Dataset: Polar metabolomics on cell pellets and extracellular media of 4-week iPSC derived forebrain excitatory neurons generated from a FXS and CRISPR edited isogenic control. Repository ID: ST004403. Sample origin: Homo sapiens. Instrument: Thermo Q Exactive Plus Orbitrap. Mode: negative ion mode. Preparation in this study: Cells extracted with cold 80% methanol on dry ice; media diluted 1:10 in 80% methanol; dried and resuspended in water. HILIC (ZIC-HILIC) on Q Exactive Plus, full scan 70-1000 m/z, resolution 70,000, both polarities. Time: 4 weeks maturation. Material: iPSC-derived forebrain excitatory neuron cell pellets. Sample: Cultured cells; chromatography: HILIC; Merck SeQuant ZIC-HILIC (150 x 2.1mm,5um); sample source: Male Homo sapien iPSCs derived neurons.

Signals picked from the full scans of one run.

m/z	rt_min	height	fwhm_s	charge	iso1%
165.077	8.84	3.1e5	17	-	-
169.051	8.84	3.0e5	9	-	-
155.035	8.84	3.0e5	17	-	-
143.035	8.84	2.7e5	10	-	-
171.006	8.84	2.7e5	13	-	-
135.019	8.84	2.3e5	17	-	-
237.089	8.84	2.3e5	3	-	-
229.084	8.84	2.2e5	3	-	-
148.062	8.84	2.1e5	19	-	-
230.105	8.84	2.1e5	3	-	-
149.054	8.84	2.0e5	16	-	-
217.073	8.84	2.0e5	17	-	-
255.100	8.84	1.9e5	3	-	-
115.029	8.84	1.8e5	21	-	-
117.045	8.84	1.8e5	17	-	-
158.054	8.84	1.8e5	16	-	-
155.045	8.84	1.7e5	19	-	-
224.094	8.84	1.6e5	3	-	-
108.044	8.84	1.6e5	28	-	-
122.071	8.84	1.6e5	21	-	-
223.073	8.84	1.6e5	3	-	-
244.084	8.84	1.5e5	3	-	-
192.077	8.84	1.5e5	11	-	-
246.100	8.84	1.4e5	3	-	-
137.071	8.84	1.4e5	17	-	-
93.045	8.84	1.4e5	23	-	-
257.116	8.84	1.4e5	3	-	-
215.068	8.84	1.3e5	16	-	-
187.098	8.84	1.2e5	23	-	-
230.068	8.84	1.2e5	4	-	-
201.089	8.84	1.2e5	16	-	-
227.105	8.84	1.2e5	3	-	-
259.095	8.84	1.1e5	3	-	-
220.084	8.84	1.1e5	3	-	-
252.100	8.84	1.1e5	3	-	-
126.019	8.84	1.1e5	16	-	-
231.100	8.84	1.0e5	4	-	-
165.066	8.84	9.9e4	14	-	-
80.964	8.86	3.9e5	9	-	-
176.046	8.91	1.4e5	4	-	-
415.077	8.91	9.6e4	13	-	-
145.013	8.93	3.6e5	9	-	-
133.065	8.93	1.2e5	46	-	-
426.023	8.94	5.8e5	14	1	13
120.980	8.96	1.9e5	13	-	-
429.059	8.96	1.1e5	13	1	10
487.101	8.96	3.0e5	13	-	-
135.029	8.98	5.5e5	13	-	-
80.964	8.98	3.7e5	12	-	-
192.017	8.98	3.4e5	14	-	-
273.038	8.98	1.2e5	17	1	5
251.004	8.98	9.8e4	16	-	-
443.047	8.98	1.5e5	12	1	7
421.065	9.00	4.6e5	9	1	8
288.006	9.00	1.6e5	13	-	-
391.033	9.00	9.9e4	10	1	16
209.030	9.03	7.0e5	23	-	-
111.008	9.03	5.5e5	26	1	6
613.141	9.03	3.5e5	16	1	22
165.040	9.03	3.4e5	29	-	-
119.034	9.03	1.4e5	35	-	-
401.058	9.03	1.0e5	7	1	7
372.971	9.03	1.0e5	14	1	10
91.029	9.05	6.1e5	7	-	-
85.028	9.05	4.6e5	27	-	-
232.010	9.05	3.9e5	16	-	-
99.008	9.05	3.7e5	24	-	-
258.039	9.05	2.5e5	14	1	9
145.051	9.08	6.2e5	6	-	-
92.024	9.08	3.9e5	7	-	-
122.035	9.08	3.7e5	7	-	-
136.051	9.08	3.6e5	7	-	-
134.035	9.08	2.9e5	9	-	-
175.062	9.08	2.0e5	9	-	-
186.078	9.08	1.7e5	9	-	-
162.066	9.08	1.7e5	9	-	-
93.008	9.08	1.5e5	4	-	-
189.078	9.08	1.5e5	6	-	-
177.077	9.08	1.4e5	6	-	-
173.046	9.08	1.2e5	4	-	-
114.018	9.08	1.1e5	10	-	-
172.062	9.08	1.1e5	6	-	-
198.078	9.08	1.1e5	9	-	-
373.030	9.08	1.0e5	8	1	5
116.024	9.08	1.0e5	7	-	-
160.051	9.08	9.8e4	9	-	-
203.067	9.10	1.9e5	19	-	-
233.078	9.10	1.8e5	24	-	-
155.065	9.10	9.8e4	39	-	-
172.957	9.12	2.1e5	23	-	-
74.992	9.12	1.2e5	46	-	-
303.013	9.15	2.2e5	7	-	-
217.989	9.15	1.7e5	12	-	-
281.031	9.17	2.2e5	9	-	-
103.002	9.17	1.5e5	29	-	-
247.031	9.17	1.4e5	10	-	-
393.049	9.17	1.1e5	6	1	16
259.971	9.18	3.0e5	9	-	-
275.125	9.20	4.4e5	14	1	12
167.996	9.20	2.2e5	12	-	-
